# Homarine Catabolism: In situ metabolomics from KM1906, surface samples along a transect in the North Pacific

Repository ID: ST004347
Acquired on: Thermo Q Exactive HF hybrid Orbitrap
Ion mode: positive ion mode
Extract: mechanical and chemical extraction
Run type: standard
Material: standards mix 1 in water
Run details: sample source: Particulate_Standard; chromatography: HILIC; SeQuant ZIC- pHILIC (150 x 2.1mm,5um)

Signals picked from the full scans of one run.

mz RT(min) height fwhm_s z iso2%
180.062 11.95 2.5e4 10 - -
64.016 11.96 7.2e4 140 - -
164.136 11.96 2.5e4 6 - -
316.188 11.98 2.4e4 13 - -
340.348 11.99 2.8e4 7 - -
108.058 11.99 2.6e4 7 - -
186.077 12.01 5.1e4 25 - -
195.122 12.01 3.6e4 35 - -
230.248 12.02 3.3e4 37 - -
275.091 12.02 3.2e4 30 - -
118.035 12.04 1.2e5 5 1 -
383.400 12.04 3.4e4 15 - -
208.170 12.04 3.1e4 14 - -
142.048 12.04 2.7e4 18 - -
304.027 12.05 7.1e4 24 - -
122.027 12.05 2.8e4 13 - -
315.301 12.05 2.8e4 25 - -
141.091 12.07 2.5e4 6 - -
396.037 12.08 3.6e4 36 - -
227.212 12.08 3.1e4 22 - -
232.984 12.08 2.5e4 11 - -
67.042 12.10 3.3e4 18 - -
140.067 12.10 2.6e4 16 - -
105.045 12.11 4.2e4 53 - -
396.395 12.11 3.3e4 39 - -
253.965 12.11 2.6e4 5 - -
336.115 12.13 6.2e4 17 - -
72.045 12.13 3.0e4 10 - -
262.050 12.15 9.7e4 35 - -
142.123 12.15 3.5e4 55 - -
101.028 12.15 2.7e4 25 - -
60.058 12.16 1.2e5 13 - -
263.036 12.16 2.9e4 15 - -
170.118 12.16 2.7e4 29 - -
223.056 12.18 6.2e4 22 - -
227.269 12.18 4.3e4 25 - -
120.033 12.18 3.3e4 42 - -
360.180 12.18 3.2e4 27 - -
98.097 12.18 3.0e4 20 - -
155.107 12.18 3.0e4 16 - -
111.081 12.18 2.8e4 8 - -
245.008 12.18 2.8e4 26 - -
394.007 12.19 2.9e4 10 - -
298.097 12.21 1.2e5 24 - -
222.023 12.21 3.3e4 17 - -
140.082 12.22 8.9e4 12 - -
162.112 12.22 4.9e4 8 - -
206.055 12.22 4.8e4 31 - -
161.128 12.22 4.0e4 38 - -
212.165 12.24 2.8e4 25 - -
89.071 12.25 5.6e4 82 - -
130.086 12.25 3.3e4 198 - -
103.087 12.25 2.9e4 17 - -
129.102 12.25 2.7e4 15 - -
118.035 12.27 1.2e5 13 - -
250.093 12.27 8.6e4 17 - -
132.066 12.27 3.7e4 18 - -
139.050 12.27 3.3e4 38 - -
102.055 12.27 3.0e4 26 - -
177.051 12.27 2.8e4 20 - -
143.030 12.28 7.8e4 34 - -
462.141 12.28 6.3e4 18 - -
443.134 12.28 6.0e4 18 - -
187.126 12.28 2.8e4 35 - -
183.035 12.28 2.7e4 13 - -
211.038 12.28 2.6e4 15 - -
219.989 12.30 2.9e4 25 - -
291.031 12.31 3.2e4 19 - -
234.185 12.31 3.1e4 28 - -
114.066 12.31 2.7e4 17 - -
267.976 12.31 2.7e4 18 - -
222.057 12.31 2.6e4 34 - -
251.051 12.33 8.5e4 18 - -
180.159 12.33 5.5e4 7 - -
210.025 12.33 3.2e4 16 - -
153.091 12.33 2.4e4 29 - -
232.007 12.34 3.4e4 9 - -
302.998 12.34 3.1e4 27 - -
128.107 12.34 2.4e4 16 - -
164.136 12.36 2.8e4 7 - -
289.997 12.36 2.4e4 10 - -
60.058 12.37 1.2e5 4 - -
122.097 12.37 3.0e4 25 - -
257.974 12.37 2.7e4 10 - -
315.301 12.37 2.6e4 10 - -
419.315 12.37 2.5e4 9 - -
213.160 12.37 2.4e4 8 - -
136.076 12.37 2.4e4 15 - -
91.055 12.39 8.8e4 551 - -
85.051 12.39 6.3e4 7 - -
190.050 12.39 4.3e4 183 - -
77.039 12.39 4.0e4 12 - -
178.123 12.39 3.5e4 58 - -
272.143 12.39 2.7e4 5 - -
202.144 12.39 2.6e4 10 - -
159.022 12.40 4.8e4 9 - -
216.096 12.40 4.7e4 7 - -
140.143 12.40 2.5e4 22 - -
212.986 12.42 3.0e4 26 - -
180.073 12.42 2.9e4 20 - -
